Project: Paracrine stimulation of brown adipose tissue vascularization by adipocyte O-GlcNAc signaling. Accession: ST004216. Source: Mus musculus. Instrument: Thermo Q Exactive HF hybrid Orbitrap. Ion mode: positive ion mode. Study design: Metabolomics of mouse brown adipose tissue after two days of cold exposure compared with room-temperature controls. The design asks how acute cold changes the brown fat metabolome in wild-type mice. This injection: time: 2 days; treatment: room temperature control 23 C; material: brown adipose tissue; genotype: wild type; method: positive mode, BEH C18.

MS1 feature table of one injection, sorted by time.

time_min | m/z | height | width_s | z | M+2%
5.99 | 172.1334 | 7.8e5 | 9 | 1 | -
5.99 | 240.1571 | 6.2e5 | 6 | 1 | -
5.99 | 186.1491 | 5.5e5 | 5 | 1 | -
6.00 | 116.9860 | 3.0e6 | 6 | - | -
6.00 | 87.0806 | 2.5e6 | 30 | - | -
6.00 | 134.9966 | 7.3e5 | 5 | - | -
6.02 | 91.0391 | 1.7e6 | 6 | - | -
6.03 | 224.1283 | 3.0e5 | 101 | - | -
6.05 | 150.9690 | 1.1e6 | 243 | - | -
6.06 | 125.9864 | 4.3e5 | 24 | - | -
6.07 | 175.0756 | 5.9e5 | 3 | 1 | -
6.07 | 131.0857 | 3.1e5 | 3 | - | -
6.08 | 73.0649 | 3.3e6 | 4 | - | -
6.08 | 134.9966 | 7.0e5 | 2 | - | -
6.10 | 84.9598 | 4.7e6 | 8 | - | -
6.10 | 198.1491 | 5.6e5 | 3 | 1 | -
6.12 | 236.1677 | 7.9e5 | 5 | 1 | -
6.13 | 161.0939 | 1.1e6 | 3 | - | -
6.14 | 73.0649 | 3.7e6 | 22 | - | -
6.14 | 118.0863 | 2.9e6 | 107 | - | -
6.14 | 161.0123 | 1.2e6 | 36 | - | -
6.14 | 134.9966 | 7.4e5 | 5 | - | -
6.15 | 415.2947 | 5.4e5 | 3 | 1 | -
6.16 | 200.1648 | 1.1e6 | 4 | 1 | -
6.16 | 222.1466 | 3.9e5 | 4 | - | -
6.16 | 254.1727 | 3.0e5 | 4 | - | -
6.19 | 136.9897 | 3.0e5 | 118 | - | -
6.20 | 84.9598 | 4.8e6 | 7 | - | -
6.20 | 185.1539 | 3.0e5 | 4 | - | -
6.21 | 194.1178 | 4.1e5 | 159 | - | -
6.23 | 143.9592 | 1.7e6 | 7 | - | -
6.24 | 202.1804 | 6.1e5 | 3 | - | -
6.26 | 84.9598 | 4.8e6 | 4 | - | -
6.26 | 134.9966 | 7.7e5 | 2 | - | -
6.28 | 73.0649 | 3.5e6 | 4 | - | -
6.28 | 167.1432 | 4.4e5 | 3 | - | -
6.28 | 207.1357 | 4.3e5 | 3 | - | -
6.28 | 209.1174 | 3.8e5 | 3 | - | -
6.28 | 185.1538 | 3.3e5 | 3 | - | -
6.29 | 415.2946 | 8.7e5 | 3 | 1 | -
6.29 | 331.2167 | 6.4e5 | 5 | 1 | -
6.29 | 225.0430 | 3.2e5 | 10 | - | -
6.30 | 84.9598 | 4.7e6 | 4 | - | -
6.32 | 229.1411 | 2.2e6 | 7 | - | -
6.32 | 119.0857 | 1.6e6 | 2 | - | -
6.33 | 219.1745 | 3.0e6 | 4 | 1 | -
6.33 | 155.1068 | 4.0e5 | 5 | - | -
6.34 | 120.0890 | 5.5e5 | 4 | - | -
6.36 | 234.1465 | 4.5e5 | 4 | 1 | -
6.37 | 212.1647 | 8.3e5 | 4 | - | -
6.40 | 214.1803 | 1.4e6 | 3 | 1 | -
6.40 | 236.1622 | 6.1e5 | 3 | 1 | -
6.40 | 86.9529 | 3.2e5 | 231 | - | -
6.41 | 73.0648 | 3.5e6 | 4 | - | -
6.41 | 179.1068 | 4.5e5 | 4 | - | -
6.41 | 237.1097 | 4.1e5 | 3 | - | -
6.41 | 215.1279 | 3.6e5 | 3 | - | -
6.43 | 141.9588 | 3.8e6 | 21 | - | -
6.43 | 132.9584 | 3.0e6 | 11 | 1 | -
6.43 | 143.9591 | 1.7e6 | 8 | - | -
6.43 | 117.0911 | 1.1e6 | 39 | 1 | 16
6.43 | 134.9966 | 7.9e5 | 7 | - | -
6.44 | 73.0649 | 3.7e6 | 7 | - | -
6.45 | 256.0403 | 1.6e6 | 7 | 1 | 5
6.45 | 234.0584 | 1.6e6 | 5 | 1 | 5
6.45 | 93.0574 | 1.1e6 | 5 | 1 | -
6.45 | 251.0849 | 3.5e5 | 6 | 1 | -
6.45 | 218.1752 | 3.1e5 | 3 | - | -
6.46 | 231.0992 | 1.3e6 | 4 | 1 | -
6.46 | 135.0805 | 7.3e5 | 5 | 1 | -
6.46 | 125.9864 | 4.5e5 | 32 | - | -
6.47 | 209.1174 | 2.7e6 | 4 | 1 | -
6.48 | 116.9859 | 3.2e6 | 2 | - | -
6.48 | 229.1411 | 2.2e6 | 5 | - | -
6.48 | 278.0630 | 5.2e5 | 5 | - | -
6.48 | 175.1150 | 3.4e5 | 8 | - | -
6.50 | 143.1432 | 4.7e5 | 3 | - | -
6.50 | 167.1620 | 3.5e5 | 2 | - | -
6.53 | 134.9588 | 1.1e6 | 103 | - | -
6.53 | 255.1566 | 3.2e5 | 5 | - | -
6.54 | 134.9966 | 7.9e5 | 3 | - | -
6.55 | 161.0123 | 1.3e6 | 23 | - | -
6.56 | 87.0805 | 2.5e6 | 11 | - | -
6.56 | 181.0861 | 3.1e5 | 5 | - | -
6.59 | 73.0649 | 3.5e6 | 5 | - | -
6.59 | 229.1411 | 2.2e6 | 5 | - | -
6.60 | 143.9591 | 1.6e6 | 5 | - | -
6.60 | 150.1127 | 1.5e6 | 90 | - | -
6.60 | 131.9615 | 1.2e6 | 94 | - | -
6.62 | 159.1170 | 4.7e5 | 3 | - | -
6.62 | 154.9648 | 3.0e5 | 220 | - | -
6.63 | 177.0912 | 4.7e5 | 4 | 1 | -
6.63 | 225.1097 | 3.9e5 | 4 | - | -
6.64 | 163.0755 | 4.7e5 | 4 | - | -
6.64 | 261.1097 | 4.0e5 | 4 | - | -
6.65 | 176.9847 | 6.3e5 | 215 | - | -
6.66 | 212.1647 | 6.5e5 | 3 | - | -
6.66 | 230.1751 | 5.0e5 | 3 | 1 | -
6.66 | 182.0238 | 3.0e5 | 177 | - | -
6.67 | 125.9864 | 4.5e5 | 4 | - | -
